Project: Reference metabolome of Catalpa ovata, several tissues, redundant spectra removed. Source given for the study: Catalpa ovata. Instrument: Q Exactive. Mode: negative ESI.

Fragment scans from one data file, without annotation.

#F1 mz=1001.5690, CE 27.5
71.013	12
89.023	9
101.023	9
171.102	22
211.133	10
293.212	59
327.217	100
328.221	9
397.135	30
415.146	21

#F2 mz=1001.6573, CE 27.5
311.223	4
407.333	8
441.338	17
451.322	9
453.337	100
454.341	13
469.332	10
485.327	4
486.331	5
487.343	26

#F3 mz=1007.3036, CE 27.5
71.013	14
72.992	10
75.007	6
85.028	15
113.023	19
193.035	9
269.045	19
351.057	100
352.060	5
621.110	23

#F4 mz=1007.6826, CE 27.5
421.311	2
441.338	5
457.333	2
485.327	5
503.338	100
504.341	13

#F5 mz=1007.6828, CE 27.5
459.347	2
485.327	13
486.332	2
502.326	2
503.338	100
504.341	15

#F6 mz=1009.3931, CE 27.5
71.013	50
89.023	48
99.008	100
113.023	53
149.045	39
165.091	35
191.055	25
387.145	32
459.187	51
477.198	97

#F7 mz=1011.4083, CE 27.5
71.013	26
72.992	14
73.028	12
85.028	19
101.023	27
113.023	19
347.171	13
387.145	17
461.203	100
479.213	91

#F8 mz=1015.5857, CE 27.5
71.013	10
89.023	8
101.023	7
193.123	9
225.149	15
293.212	60
341.233	100
342.237	7
397.135	20
415.146	15

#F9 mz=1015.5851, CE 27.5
71.012	17
89.023	15
99.925	11
101.023	12
116.927	59
171.102	18
293.212	65
341.233	100
397.135	29
415.146	21

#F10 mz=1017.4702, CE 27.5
133.029	10
134.036	15
135.044	8
160.016	30
161.024	39
175.039	32
179.034	8
193.050	12
517.317	27
1017.470	100

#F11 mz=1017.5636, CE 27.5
71.013	9
171.102	19
197.118	13
211.133	12
291.197	12
309.207	44
327.218	100
397.135	25
415.146	19
707.350	10

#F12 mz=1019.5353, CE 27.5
116.928	19
197.117	25
291.197	18
293.212	100
309.207	96
397.135	51
415.147	24
689.338	18
707.350	16
1019.534	85

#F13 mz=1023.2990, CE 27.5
71.013	18
72.992	13
75.007	8
85.028	20
99.008	9
113.023	26
193.034	12
269.046	23
351.057	100
621.109	20

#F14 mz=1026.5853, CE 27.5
241.776	67
243.040	63
288.808	68
309.207	90
309.853	82
327.219	100
397.135	99
524.140	70
615.140	83
692.084	83

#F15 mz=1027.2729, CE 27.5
85.028	2
133.028	6
151.003	4
175.039	3
199.039	2
285.040	100
286.044	7
461.073	48
462.077	5
565.166	5

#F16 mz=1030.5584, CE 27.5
175.031	12
229.853	15
293.211	100
294.215	69
295.219	23
397.134	15
399.139	15
686.646	15
824.873	16

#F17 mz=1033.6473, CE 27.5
253.093	3
293.212	5
421.312	2
441.338	5
457.332	3
485.327	8
490.326	2
503.338	100
504.341	13

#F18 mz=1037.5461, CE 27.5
171.102	11
293.212	37
309.208	10
327.218	100
397.135	21
415.145	25
707.350	27
725.361	23
1001.569	22
1037.547	37

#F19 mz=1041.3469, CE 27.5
89.023	5
99.044	4
207.138	7
209.118	16
269.045	52
269.139	38
270.049	4
449.203	100
450.206	10
591.135	17

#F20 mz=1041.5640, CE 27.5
89.023	11
101.023	9
209.117	7
245.190	8
289.181	35
293.212	100
307.191	38
397.135	30
415.145	15
981.545	7

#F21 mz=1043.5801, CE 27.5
89.023	9
101.023	10
113.023	9
197.118	14
291.197	16
293.212	100
294.215	9
309.207	67
397.135	36
415.147	16

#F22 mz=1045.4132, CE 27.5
85.028	16
99.008	6
113.023	29
175.024	15
284.033	78
285.036	6
299.056	100
300.059	6
475.088	82
476.092	8

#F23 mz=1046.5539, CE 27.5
116.928	42
117.033	31
145.029	44
199.914	28
223.277	25
633.379	100
634.381	28
665.450	26
836.045	30
929.280	32

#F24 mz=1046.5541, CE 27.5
353.671	79
400.215	74
468.672	90
471.347	100
479.546	79

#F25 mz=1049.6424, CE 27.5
197.118	3
253.093	5
291.196	2
309.207	9
485.327	16
486.330	2
503.338	100
504.341	13
545.296	3

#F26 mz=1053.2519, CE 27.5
85.028	16
99.008	7
113.023	30
175.024	16
284.033	96
285.036	7
299.056	100
300.060	7
475.088	78
476.092	7

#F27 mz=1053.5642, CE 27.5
83.049	7
387.254	3
435.290	3
453.302	2
471.312	2
497.291	4
515.301	13
557.312	4
677.354	100
678.357	16

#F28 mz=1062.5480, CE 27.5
96.959	78
133.028	100
135.044	67
179.034	64
291.198	69
293.212	89
309.208	68
310.208	72
311.214	86
397.132	81

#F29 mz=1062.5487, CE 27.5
116.927	26
133.028	18
135.044	23
161.024	19
179.035	16
293.213	81
309.207	21
471.350	100
590.394	26
737.415	14

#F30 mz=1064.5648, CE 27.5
116.928	63
133.028	52
135.044	97
137.024	25
161.023	100
179.033	57
293.211	32
327.217	50
573.497	26
862.216	27

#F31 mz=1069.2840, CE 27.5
85.028	7
113.023	15
133.028	24
135.044	22
161.023	82
179.034	15
269.045	18
461.166	6
623.198	100
624.201	15

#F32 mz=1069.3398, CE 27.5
85.028	2
99.008	5
113.023	4
117.033	3
269.045	100
270.049	6
321.082	3
477.198	16
591.135	53
592.139	5

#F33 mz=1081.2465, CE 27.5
133.028	11
161.023	16
255.030	9
283.025	6
285.040	100
286.044	6
461.072	22
619.166	13
919.215	9
1081.246	20

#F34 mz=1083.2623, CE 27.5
133.028	8
135.044	5
151.003	3
161.024	5
179.034	4
285.040	100
286.044	6
461.072	63
462.076	5
621.182	4

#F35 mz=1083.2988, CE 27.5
85.028	15
113.023	31
133.028	8
161.024	18
175.024	14
284.033	92
285.038	9
299.056	100
475.088	87
607.204	12

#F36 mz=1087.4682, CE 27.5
78.958	29
110.984	15
167.011	14
185.022	4
277.217	100
278.221	5
445.236	67
446.239	4
1087.468	32

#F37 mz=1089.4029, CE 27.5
113.023	3
117.033	3
269.045	100
270.049	6
321.082	3
591.135	44
592.139	5

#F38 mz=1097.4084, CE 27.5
85.028	5
113.023	11
133.029	31
135.044	15
161.024	96
162.027	4
461.167	6
477.198	9
623.198	100
624.201	13

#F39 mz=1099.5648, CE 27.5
481.150	7
495.168	12
536.169	3
540.170	3
551.194	43
552.196	8
572.154	4
586.171	4
627.210	100
628.212	18

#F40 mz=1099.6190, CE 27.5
78.958	9
110.984	5
167.011	4
185.021	4
277.217	100
278.221	6
445.236	66
446.240	6

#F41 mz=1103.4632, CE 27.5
78.958	12
110.984	6
167.011	3
185.021	4
277.217	100
278.221	6
445.236	33
446.239	2
935.446	4
1103.464	33

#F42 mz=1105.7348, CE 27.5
96.959	3
117.033	16
119.049	7
145.029	48
163.039	5
265.147	3
471.348	15
589.389	3
633.379	100
634.383	18

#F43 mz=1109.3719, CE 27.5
113.023	2
117.033	3
269.045	100
270.049	6
321.082	4
591.135	68
592.139	6

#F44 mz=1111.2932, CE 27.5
134.036	6
160.016	6
255.030	100
256.037	25
283.025	64
284.032	54
285.038	5
935.260	60
936.264	14
1111.293	36

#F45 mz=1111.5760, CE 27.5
78.985	3
79.956	5
80.964	31
94.980	8
148.990	3
152.985	3
164.985	7
225.007	12
555.284	100
556.288	10

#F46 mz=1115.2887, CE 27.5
133.028	11
135.044	6
151.003	4
161.024	13
179.034	6
285.040	100
286.044	5
461.073	50
621.183	7
653.208	14

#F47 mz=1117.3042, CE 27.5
133.028	37
135.044	38
161.023	100
179.034	53
271.025	30
300.027	43
301.034	19
463.088	33
621.182	64
653.208	96

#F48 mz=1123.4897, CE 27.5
78.958	64
96.968	5
152.995	71
171.005	19
227.032	3
245.043	79
253.217	39
481.257	100
482.261	7
1123.490	17

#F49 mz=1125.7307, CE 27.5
89.023	3
101.023	4
113.023	2
235.082	2
255.233	13
397.135	38
415.146	10
471.348	100
472.351	11
653.375	12

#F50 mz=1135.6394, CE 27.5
78.958	26
96.969	2
152.995	38
171.006	8
227.032	3
245.043	41
253.217	45
481.257	100
482.261	8

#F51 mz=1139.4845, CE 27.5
78.958	61
96.968	3
152.995	61
171.006	18
227.032	3
245.043	81
253.217	42
481.257	100
482.260	7
1139.484	23

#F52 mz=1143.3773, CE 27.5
85.028	15
99.008	6
113.023	22
175.024	5
193.035	10
269.046	21
351.057	100
352.060	5
621.110	34
622.112	4

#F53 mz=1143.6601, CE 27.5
110.984	46
152.995	5
185.021	100
253.217	31
421.236	39
422.240	2

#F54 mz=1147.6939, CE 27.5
117.034	18
119.049	10
145.029	52
163.039	8
589.389	4
615.369	3
633.379	100
634.383	15

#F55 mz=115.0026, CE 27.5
59.013	6
71.013	100
72.016	3
87.007	4
115.002	11

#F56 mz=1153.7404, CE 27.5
101.023	4
469.333	3
485.327	15
486.332	2
503.338	100
504.342	13
649.395	75
650.399	10

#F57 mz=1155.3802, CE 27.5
85.028	17
99.008	6
103.003	5
113.023	23
175.024	5
193.035	10
269.045	22
351.057	100
352.060	6
621.110	31

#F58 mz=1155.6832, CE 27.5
207.102	8
223.133	12
413.233	4
459.224	4
469.332	25
487.343	100
488.346	12
631.312	5
649.323	28
667.333	21

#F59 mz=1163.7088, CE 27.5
101.023	2
277.217	7
397.135	21
415.146	6
469.334	2
485.328	5
486.331	6
487.343	100
488.346	11
675.360	4

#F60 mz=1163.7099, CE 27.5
89.023	2
101.023	2
277.217	9
397.135	25
415.146	8
487.343	100
488.346	11
675.360	5

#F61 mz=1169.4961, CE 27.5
96.968	4
152.995	57
171.006	16
227.032	3
245.043	66
253.217	34
481.257	100
482.261	8
1169.495	17

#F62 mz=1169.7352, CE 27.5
485.327	15
503.338	100
504.341	11
1169.736	3

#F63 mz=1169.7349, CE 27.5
485.327	12
503.338	100
504.341	12
1169.731	3

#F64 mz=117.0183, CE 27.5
73.028	100
74.032	3
99.008	8
117.018	14

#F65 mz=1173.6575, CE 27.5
207.102	18
225.113	11
485.327	26
503.338	100
504.341	9
607.275	8
625.286	20
633.291	9
651.302	53
669.313	24

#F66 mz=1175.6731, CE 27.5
207.102	27
209.118	43
225.113	14
409.312	17
441.337	13
485.327	27
503.338	100
635.307	30
653.318	31
671.328	37

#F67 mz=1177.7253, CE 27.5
277.217	5
389.285	4
397.135	15
406.287	5
415.146	4
421.313	4
423.327	10
469.332	100
470.336	11
501.365	14

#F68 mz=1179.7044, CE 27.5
277.217	4
389.285	3
397.135	11
406.288	6
415.146	3
423.328	8
469.332	100
470.336	11
502.325	3
503.338	19

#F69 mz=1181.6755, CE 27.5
110.984	8
167.011	7
185.021	3
277.217	100
278.220	6
445.236	67
446.239	5

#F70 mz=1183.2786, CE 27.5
113.023	2
117.033	5
268.038	2
269.045	100
270.049	5
321.083	3
591.135	40
592.139	4

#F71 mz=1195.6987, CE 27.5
89.023	3
101.023	4
293.212	61
294.215	4
397.135	22
415.145	31
485.327	23
503.338	100
504.342	11
691.354	24

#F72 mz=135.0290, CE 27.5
59.013	8
71.012	9
72.992	18
73.017	2
75.007	100
76.011	2
87.008	5
89.023	5
117.007	6
135.029	21

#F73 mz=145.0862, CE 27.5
65.013	4
65.997	2
77.013	2
97.065	2
99.080	100
100.084	7
118.029	2
118.040	9
119.024	5
145.086	33

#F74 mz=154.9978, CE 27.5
55.018	100
71.013	19
83.013	50
83.049	10
93.033	13
111.044	27
114.055	18
127.003	21
127.039	13
154.998	53

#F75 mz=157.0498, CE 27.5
65.013	4
68.997	4
71.013	5
95.049	5
99.007	4
113.060	100
114.063	6
127.003	16
130.040	8
157.050	24

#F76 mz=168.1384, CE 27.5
58.028	100
59.032	2
69.033	2
97.028	4
125.023	36
153.015	2
168.138	7

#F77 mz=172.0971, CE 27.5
67.018	18
69.033	4
71.012	5
73.028	6
83.049	4
93.033	75
111.044	9
130.086	100
131.090	5
172.097	11

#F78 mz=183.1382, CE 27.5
59.012	1
83.049	1
111.008	1
121.065	1
124.040	1
139.075	1
156.056	1
157.051	2
168.006	2
183.138	100

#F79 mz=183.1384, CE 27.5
59.012	1
67.018	1
97.028	1
111.008	1
139.076	1
152.982	1
156.056	1
157.051	2
168.005	1
183.138	100

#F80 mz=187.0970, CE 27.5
57.033	4
59.013	6
97.065	13
123.080	7
125.096	100
126.100	7
143.107	2
145.086	6
169.086	3
187.097	40

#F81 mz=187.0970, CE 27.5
59.013	93
65.013	9
97.065	6
99.080	28
125.096	38
127.076	10
133.040	8
145.086	100
160.051	17
187.097	18

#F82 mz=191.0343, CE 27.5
85.028	9
87.007	7
93.033	2
111.008	11
119.049	2
121.028	100
122.032	6
147.044	7
191.035	8

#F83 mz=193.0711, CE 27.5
59.013	61
71.013	86
73.028	46
81.033	35
83.013	15
85.028	34
86.000	21
87.008	18
101.023	90
193.071	100

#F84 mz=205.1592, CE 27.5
189.128	2
205.159	100

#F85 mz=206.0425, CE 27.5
59.013	36
71.013	26
72.992	36
75.007	28
87.007	65
129.018	21
130.998	100
145.013	57
157.013	25
206.042	25

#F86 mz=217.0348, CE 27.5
72.992	39
83.049	76
107.049	24
111.044	48
115.039	29
125.060	55
127.039	100
155.034	86
199.024	38
217.036	28

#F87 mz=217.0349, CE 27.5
72.992	34
83.049	73
107.049	26
111.044	50
115.039	32
125.060	47
127.039	100
155.034	87
199.024	51
217.034	22

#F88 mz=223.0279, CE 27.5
59.013	1
59.966	1
61.987	1
74.989	15
93.000	10
149.009	13
150.988	1
206.997	5
208.037	1
223.028	100

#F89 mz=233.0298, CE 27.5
59.013	100
67.017	5
71.012	19
85.028	7
93.033	19
99.008	5
104.034	8
111.008	7
129.018	11
173.045	20

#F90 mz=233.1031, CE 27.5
59.013	7
74.989	8
93.000	4
134.993	8
149.009	72
150.008	5
161.063	4
217.072	100
218.073	11
233.103	93

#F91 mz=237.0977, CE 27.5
59.013	58
71.013	96
73.028	39
83.013	17
85.028	52
89.023	15
101.023	100
113.023	41
161.045	38
237.096	18

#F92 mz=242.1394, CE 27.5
82.065	2
110.024	4
170.154	14
198.149	100
199.153	8
226.026	6
242.139	3

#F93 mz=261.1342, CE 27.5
59.012	100
71.012	79
72.992	8
85.028	16
89.023	69
95.013	8
101.023	33
113.023	19
119.034	21
133.068	7

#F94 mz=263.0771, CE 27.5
59.012	100
71.012	7
73.028	4
85.028	3
87.008	4
101.023	4
113.023	3
125.023	2
173.109	2
183.045	6

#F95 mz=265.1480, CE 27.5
79.956	2
96.959	100
265.148	72

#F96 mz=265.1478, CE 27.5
96.959	100
265.148	76

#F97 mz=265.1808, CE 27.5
59.013	15
71.013	8
101.023	6
143.071	8
167.107	42
195.102	12
203.180	5
221.009	5
247.170	19
265.181	100

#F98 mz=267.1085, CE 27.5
59.013	100
71.013	99
85.028	38
87.008	45
101.023	65
113.023	49
145.028	46
147.044	63
161.045	38
173.024	45

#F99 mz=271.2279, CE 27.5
108.020	1
109.028	1
125.023	2
211.206	1
225.221	1
253.217	2
269.211	1
271.228	100

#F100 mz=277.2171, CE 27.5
59.012	1
71.283	1
265.240	1
277.217	100

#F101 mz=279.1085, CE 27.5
59.013	43
71.013	25
71.049	6
89.023	29
99.044	15
101.023	19
113.023	10
117.055	52
119.034	12
279.108	100

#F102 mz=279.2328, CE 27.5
98.199	1
261.223	1
279.233	100

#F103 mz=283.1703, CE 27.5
59.012	2
107.049	100
108.052	3
163.112	91
164.115	4
283.170	88

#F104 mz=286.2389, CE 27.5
59.012	1
70.029	1
74.060	1
117.070	1
118.050	1
240.233	3
242.212	1
268.230	1
284.223	1
286.239	100

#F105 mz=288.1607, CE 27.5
93.034	1
108.044	3
109.029	4
134.024	42
135.032	7
136.039	37
137.024	2
148.040	1
176.034	5
288.161	100

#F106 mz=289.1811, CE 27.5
59.013	5
93.034	4
109.065	13
111.081	7
137.096	3
167.107	3
195.138	6
245.190	9
271.170	7
289.181	100

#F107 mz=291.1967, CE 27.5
57.033	2
93.070	1
97.065	2
121.101	13
125.096	7
185.118	16
197.118	4
209.117	2
273.186	2
291.197	100

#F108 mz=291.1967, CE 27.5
59.012	5
69.879	4
71.013	5
97.065	100
183.139	5
193.123	30
211.133	81
263.202	5
273.186	4
291.197	92

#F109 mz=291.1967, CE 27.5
57.033	2
59.013	3
71.049	10
71.095	1
97.065	2
111.080	10
195.139	8
247.206	3
273.186	2
291.197	100

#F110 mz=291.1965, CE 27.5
73.028	55
291.197	100

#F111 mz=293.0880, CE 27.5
59.013	88
69.033	10
71.013	88
73.028	13
89.023	100
97.028	15
99.008	14
101.023	13
125.023	37
233.066	17

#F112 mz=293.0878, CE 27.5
59.012	57
71.013	53
72.992	4
85.028	16
89.023	100
95.013	6
101.023	10
113.023	28
131.034	10
149.045	22

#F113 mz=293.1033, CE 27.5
57.033	16
83.049	8
143.049	90
145.028	6
183.081	65
195.081	7
198.068	32
213.091	39
249.112	6
293.103	100

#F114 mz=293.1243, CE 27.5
59.013	56
71.013	34
85.028	8
85.065	20
89.023	32
101.023	21
113.023	11
119.034	13
131.070	89
293.124	100

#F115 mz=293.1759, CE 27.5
59.012	5
71.012	10
177.091	6
192.115	6
205.123	6
220.146	48
221.154	100
222.157	7
236.105	68
293.176	8

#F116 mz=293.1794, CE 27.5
79.956	2
96.959	100
293.179	77

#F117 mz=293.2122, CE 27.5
57.033	2
123.081	1
125.096	3
141.127	1
149.096	2
171.102	1
185.117	8
197.118	2
275.202	1
293.212	100

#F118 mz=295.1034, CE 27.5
59.013	76
71.013	38
75.007	4
85.028	9
89.023	48
101.023	27
113.023	17
119.034	24
133.050	4
295.103	100
